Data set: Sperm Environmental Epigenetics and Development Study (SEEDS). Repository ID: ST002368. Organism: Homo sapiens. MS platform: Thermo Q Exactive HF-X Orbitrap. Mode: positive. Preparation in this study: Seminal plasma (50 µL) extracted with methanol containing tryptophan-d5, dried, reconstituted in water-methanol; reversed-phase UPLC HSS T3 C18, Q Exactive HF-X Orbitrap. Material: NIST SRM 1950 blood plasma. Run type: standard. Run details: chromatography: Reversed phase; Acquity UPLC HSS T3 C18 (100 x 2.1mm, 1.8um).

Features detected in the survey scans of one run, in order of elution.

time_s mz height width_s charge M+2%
267 247.129 8.1e5 7 - -
267 148.039 3.9e5 10 - -
269 160.076 6.2e6 5 - -
269 237.079 3.6e6 463 - -
269 91.054 3.3e6 5 - -
269 171.063 2.2e6 8 - -
269 169.047 1.6e6 7 - -
269 131.069 9.0e5 4 - -
269 238.079 6.7e5 219 - -
269 166.086 6.0e5 28 - -
269 143.070 4.8e5 8 - -
269 143.070 4.3e5 48 - -
269 113.023 3.3e5 13 - -
269 185.079 3.0e5 21 - -
269 241.038 3.0e5 25 - -
269 161.057 2.3e5 30 - -
269 158.081 2.2e5 11 - -
269 118.050 2.2e5 300 - -
269 297.046 2.2e5 60 - -
269 369.352 2.2e5 30 - -
269 186.012 2.1e5 33 - -
269 134.071 2.1e5 175 - -
269 226.043 1.9e5 13 - -
269 71.049 1.9e5 45 - -
270 145.050 1.5e6 11 - -
270 313.077 3.1e5 27 - -
270 128.046 2.7e5 370 - -
270 131.070 2.2e5 25 - -
273 201.073 9.7e5 6 - -
273 173.024 1.4e5 20 - -
274 139.050 1.4e5 14 - -
276 84.960 1.1e7 8 - -
276 219.054 7.7e5 6 - -
276 157.978 5.1e5 335 - -
276 158.097 1.1e5 6 - -
277 166.985 6.2e6 16 - -
277 176.074 4.3e6 6 - -
277 153.052 2.3e6 34 - -
277 129.055 1.7e6 6 - -
277 136.112 3.0e5 51 - -
277 163.003 2.1e5 77 - -
277 130.982 1.8e5 26 - -
277 161.096 1.2e5 14 - -
279 117.102 1.3e5 14 - -
279 82.945 1.2e5 11 - -
280 126.055 6.0e5 12 - -
282 166.985 6.0e6 6 - -
282 145.050 1.5e6 224 - -
282 155.068 1.3e6 6 - -
282 123.044 9.9e5 41 - -
282 158.081 2.0e5 31 - -
282 129.018 1.8e5 78 - -
282 185.013 1.5e5 37 - -
282 142.050 1.5e5 55 - -
283 127.039 1.5e6 21 - -
283 121.029 1.5e6 6 - -
283 203.023 1.4e6 5 - -
283 167.032 8.0e5 6 - -
283 138.990 4.3e5 340 - -
283 163.981 1.9e5 18 - -
283 162.016 1.4e5 14 - -
283 113.096 1.3e5 18 - -
283 143.082 1.2e5 8 - -
286 91.039 6.8e6 40 - -
286 187.094 3.5e6 6 - -
286 181.084 2.1e6 28 - -
286 127.050 3.3e5 49 - -
286 154.048 1.3e5 15 - -
286 153.091 1.2e5 21 - -
288 196.003 1.0e7 87 - -
288 188.071 6.6e6 6 - -
288 181.047 1.0e6 9 - -
288 146.060 7.6e5 6 - -
288 113.060 7.5e5 71 - -
288 126.055 5.6e5 8 - -
288 155.070 1.8e5 182 - -
288 141.055 1.5e5 17 - -
288 239.059 1.4e5 38 - -
288 626.849 1.3e5 6 - -
290 116.989 1.5e5 20 - -
290 137.993 1.5e5 12 - -
290 108.959 1.4e5 28 - -
291 107.972 2.8e5 498 - -
291 127.087 1.3e5 21 - -
293 84.960 1.1e7 26 - -
293 161.012 3.2e6 66 - -
293 179.068 1.1e6 46 - -
293 199.058 9.9e5 6 - -
293 159.065 3.0e5 15 - -
293 313.143 1.6e5 38 - -
293 156.102 1.4e5 21 - -
294 213.073 1.8e6 8 - -
294 136.048 6.0e5 8 - -
294 141.091 3.4e5 71 - -
294 227.089 2.5e5 29 - -
294 120.056 2.1e5 58 - -
294 155.107 1.9e5 11 - -
294 153.055 1.6e5 14 - -
294 198.007 1.6e5 23 - -
294 142.949 1.5e5 20 - -
294 185.974 1.4e5 11 - -
294 193.029 1.3e5 12 - -
296 113.023 2.0e5 12 - -
296 182.087 1.7e5 26 - -
297 239.076 3.7e5 311 - -
297 125.021 2.1e5 238 - -
299 136.000 3.8e5 353 - -
299 118.120 1.6e5 46 - -
299 120.066 1.5e5 51 - -
299 117.102 1.4e5 11 - -
299 186.991 1.3e5 14 - -
300 135.102 1.6e6 6 - -
300 174.991 4.6e5 31 - -
300 185.029 1.5e5 29 - -
300 139.050 1.4e5 17 - -
302 149.972 4.6e5 719 - -
302 162.113 1.4e5 8 - -
302 213.001 1.4e5 18 - -
302 72.044 1.2e5 34 - -
303 246.170 4.4e6 5 - -
303 127.039 1.0e6 11 - -
303 182.079 6.1e5 5 - -
303 195.063 4.9e5 58 - -
303 467.874 1.4e5 17 - -
305 203.054 5.8e6 6 - -
305 185.115 3.1e5 12 - -
305 116.143 1.7e5 21 - -
305 205.016 1.5e5 11 - -
308 114.091 4.1e6 29 1 -
308 158.118 2.7e6 6 - -
308 136.073 2.3e6 11 - -
308 126.028 2.4e5 251 - -
308 626.850 2.0e5 32 - -
308 297.046 1.7e5 25 - -
308 71.049 1.3e5 19 - -
308 109.029 1.2e5 9 - -
309 134.118 1.0e7 28 - -
309 125.039 5.3e6 79 - -
309 275.110 4.4e6 5 - -
309 151.073 6.2e5 26 - -
309 203.016 4.8e5 313 - -
309 163.981 1.9e5 42 - -
309 137.990 1.4e5 23 - -
309 130.982 1.3e5 9 - -
309 180.028 1.2e5 15 - -
311 166.985 7.2e6 32 - -
311 164.987 7.9e5 11 - -
311 116.988 6.7e5 35 - -
311 174.991 4.6e5 6 - -
311 173.032 2.9e5 17 - -
311 164.990 2.9e5 76 - -
311 163.980 2.8e5 28 - -
311 152.008 2.1e5 14 - -
312 130.159 1.3e6 22 - -
312 107.002 2.4e5 343 - -
312 113.023 1.8e5 14 - -
312 169.981 1.6e5 19 - -
312 189.016 1.4e5 8 - -
314 201.073 1.2e5 12 - -
316 175.034 6.8e6 6 - -
316 127.039 1.8e6 33 - -
316 188.071 1.0e6 5 - -
316 158.097 4.7e5 32 - -
316 121.989 3.3e5 323 - -
316 103.095 1.8e5 39 - -
316 163.006 1.4e5 20 - -
316 129.102 1.3e5 26 - -
317 156.066 1.4e5 32 - -
317 162.113 1.3e5 14 - -
319 116.978 1.3e5 11 - -
320 128.082 1.6e5 105 - -
320 113.023 1.6e5 17 - -
320 154.048 1.3e5 28 - -
322 139.076 1.7e5 28 - -
323 124.073 1.2e6 46 - -
323 144.992 6.2e5 669 - -
323 182.079 2.4e5 26 - -
323 162.016 1.6e5 12 - -
323 163.973 1.6e5 85 - -
323 131.070 1.6e5 40 - -
323 140.032 1.4e5 26 - -
325 174.991 4.3e5 17 - -
325 191.068 1.6e5 18 - -
325 205.016 1.6e5 40 - -
325 467.874 1.4e5 17 - -
325 158.081 1.3e5 11 - -
326 203.051 1.7e6 5 - -
326 95.049 1.0e6 6 - -
326 109.065 8.7e5 6 - -
326 239.059 1.6e5 9 - -
326 153.091 1.6e5 26 - -
326 140.115 1.5e5 17 - -
326 160.017 1.4e5 45 - -
328 166.985 8.2e6 15 - -
328 73.065 7.9e6 43 - -
328 91.039 7.8e6 57 - -
328 149.009 2.7e5 70 - -
328 108.959 1.5e5 15 - -
328 115.087 1.5e5 66 - -
328 207.032 1.5e5 40 - -
328 108.045 1.2e5 11 - -
330 127.035 4.1e6 144 - -
330 288.181 7.5e5 5 - -
330 136.954 4.0e5 32 - -
330 161.001 3.8e5 481 - -
330 192.973 1.7e5 53 - -
331 136.990 6.0e6 45 1 -
331 183.099 6.5e5 14 - -
331 116.988 5.0e5 15 - -
331 207.063 4.2e5 9 - -
331 173.034 1.3e5 12 - -
333 189.016 2.7e5 14 - -
333 213.001 1.5e5 8 - -
333 126.982 1.5e5 43 - -
334 126.055 6.4e5 26 - -
334 199.058 2.3e5 34 - -
334 143.107 1.7e5 32 - -
334 160.133 1.6e5 25 - -
336 175.034 8.6e6 5 - -
336 249.042 1.2e6 5 - -
336 167.068 1.1e6 80 - -
336 239.089 3.1e5 40 - -
336 181.050 2.9e5 92 - -
336 153.091 2.1e5 9 - -
336 163.005 1.9e5 34 - -
336 162.113 1.8e5 29 - -
336 227.089 1.6e5 12 - -
336 129.102 1.5e5 43 - -
337 134.118 1.0e7 29 - -
337 166.985 8.4e6 9 - -
337 136.990 6.0e6 14 1 -
337 197.079 1.4e6 59 - -
337 248.034 9.1e5 6 - -
337 174.991 3.7e5 8 - -
337 225.073 2.6e5 26 - -
337 187.058 2.3e5 257 - -
337 221.079 2.0e5 36 - -
337 163.981 1.8e5 14 - -
337 199.094 1.4e5 15 - -
337 113.023 1.4e5 11 - -
337 142.050 1.3e5 12 - -
339 123.044 1.2e6 53 - -
340 130.050 3.5e6 5 - -
340 129.066 5.0e5 9 - -
340 125.060 4.6e5 36 - -
340 136.076 4.1e5 8 - -
340 165.052 3.4e5 97 - -
340 149.009 3.3e5 14 - -
340 150.990 1.4e5 29 - -
342 265.118 1.1e7 5 - -
342 287.100 8.3e6 5 - -
342 153.055 1.7e5 31 - -
342 112.087 1.4e5 11 - -
343 169.047 1.2e6 6 - -
343 116.984 7.4e5 12 - -
343 118.120 1.8e5 22 - -
345 156.102 2.6e5 37 - -
347 131.070 1.4e5 12 - -
347 369.352 1.3e5 19 - -
348 126.055 5.9e5 17 - -
350 127.039 1.0e6 244 - -
350 235.094 7.7e5 16 - -
350 154.049 4.3e5 11 - -
350 174.992 3.7e5 60 - -
350 238.083 2.7e5 281 - -
350 116.143 1.7e5 22 - -
350 133.050 1.7e5 40 - -
350 82.026 1.7e5 124 - -
350 99.055 1.6e5 25 - -
350 117.102 1.5e5 40 - -
350 139.050 1.5e5 40 - -
350 126.042 1.2e5 9 - -
351 150.969 7.2e6 144 - -
351 104.107 5.6e6 371 - -
351 197.129 5.4e6 6 - -
351 319.136 3.7e6 9 - -
351 127.050 3.1e5 40 - -
351 183.027 2.0e5 97 - -
351 146.060 1.7e5 17 - -
351 108.959 1.6e5 20 - -
351 171.979 1.5e5 17 - -
351 139.086 1.5e5 11 - -
351 136.112 1.4e5 22 - -
353 84.960 1.0e7 31 - -
353 135.003 1.7e5 11 - -
353 215.053 1.6e5 37 - -
353 226.952 1.6e5 25 - -
353 186.991 1.5e5 12 - -
354 161.012 3.1e6 49 - -
354 117.935 2.2e5 258 - -
354 163.980 2.2e5 14 - -
354 189.044 1.6e5 14 - -
354 82.945 1.4e5 22 - -
354 153.066 1.4e5 26 - -
354 467.874 1.4e5 17 - -
354 156.956 1.4e5 17 - -
356 170.021 1.6e6 11 - -
356 148.039 5.8e5 11 - -
356 142.086 2.2e5 219 - -
356 140.071 1.9e5 89 - -
356 123.055 1.8e5 89 - -
356 255.970 1.8e5 8 - -
356 113.023 1.5e5 11 - -
356 152.947 1.5e5 22 - -
356 140.032 1.3e5 22 - -
359 139.070 2.0e5 80 - -
360 120.056 2.6e5 35 - -
360 157.086 2.4e5 92 - -
360 239.059 1.6e5 26 - -
360 142.050 1.4e5 11 - -
362 155.068 2.9e6 5 - -
362 115.076 1.5e6 6 - -
362 143.107 1.6e5 34 - -
362 107.028 1.5e5 22 - -
362 308.936 1.4e5 22 - -
363 221.079 2.3e5 21 - -
363 202.047 1.2e5 15 - -
365 115.087 1.6e5 15 - -
365 158.081 1.4e5 19 - -
365 414.270 1.3e5 12 - -
365 239.125 1.3e5 11 - -
367 118.086 5.3e6 567 - -
367 195.099 2.1e6 18 1 -
367 183.063 1.3e6 14 - -
367 143.070 2.0e5 26 - -
367 313.143 1.6e5 56 - -
367 241.038 1.6e5 8 - -
367 91.095 1.4e5 19 - -
367 129.018 1.4e5 11 - -
368 166.985 1.0e7 35 - -
368 73.065 8.2e6 57 - -
368 191.068 1.8e6 15 1 -
368 149.003 1.6e6 15 - -
368 169.086 5.4e5 26 - -
368 181.050 2.8e5 38 - -
368 163.981 1.8e5 48 - -
370 213.110 8.1e5 11 - -
370 164.981 5.8e5 9 - -
370 186.991 1.5e5 12 - -
370 137.993 1.4e5 9 - -
371 122.060 4.0e5 9 - -
373 209.115 2.0e5 12 - -
374 157.002 1.4e5 25 - -
376 193.084 5.7e6 21 - -
376 111.081 8.0e5 24 - -
376 123.044 7.4e5 15 - -
376 205.016 2.0e5 40 - -
376 169.984 1.8e5 14 - -
376 134.038 1.2e5 11 - -
377 693.349 2.9e5 12 - -
377 554.479 2.8e5 14 - -
377 555.081 2.0e5 6 - -
377 241.105 1.6e5 18 - -
377 160.982 1.2e5 9 - -
379 554.680 5.2e5 14 - -
379 149.009 3.6e5 41 - -
380 693.098 3.7e5 21 - -
382 166.985 1.0e7 6 - -
382 135.044 1.4e6 9 - -
382 183.026 1.9e5 15 - -
382 137.991 1.7e5 35 - -
382 108.959 1.5e5 18 - -
382 213.001 1.4e5 17 - -
383 209.078 1.5e6 11 - -
383 194.087 5.3e5 20 - -
383 157.026 4.4e5 21 - -
383 116.144 1.6e5 17 - -
383 227.089 1.6e5 8 - -
383 189.044 1.3e5 20 - -
385 185.029 1.6e5 23 - -
386 171.099 5.1e6 18 1 -
388 349.183 5.3e6 5 - -
388 127.076 5.1e5 71 - -
388 139.076 4.0e5 34 - -
389 153.055 3.7e6 6 - -
391 146.060 3.8e6 8 - -
391 121.029 2.3e6 6 - -
391 149.009 3.8e5 17 - -
392 160.133 6.6e6 5 - -
392 137.060 5.8e5 6 - -
392 239.125 4.7e5 9 - -
392 251.006 3.9e5 264 - -
392 127.050 3.6e5 416 - -
392 183.027 2.1e5 14 - -
392 369.352 1.7e5 12 - -
394 153.034 1.7e6 441 - -
394 155.068 8.1e5 19 - -
394 126.055 5.4e5 23 - -
394 267.120 1.7e5 6 - -
394 157.086 1.4e5 12 - -
396 84.960 9.7e6 32 - -
396 83.022 4.6e6 208 - -
396 143.070 1.8e5 14 - -
396 154.048 1.4e5 12 - -
396 162.113 1.2e5 26 - -
397 122.975 1.4e6 72 - -
397 205.084 9.6e5 11 - -
397 143.034 7.6e5 29 - -
397 183.102 3.0e5 69 - -
397 269.136 2.9e5 6 - -
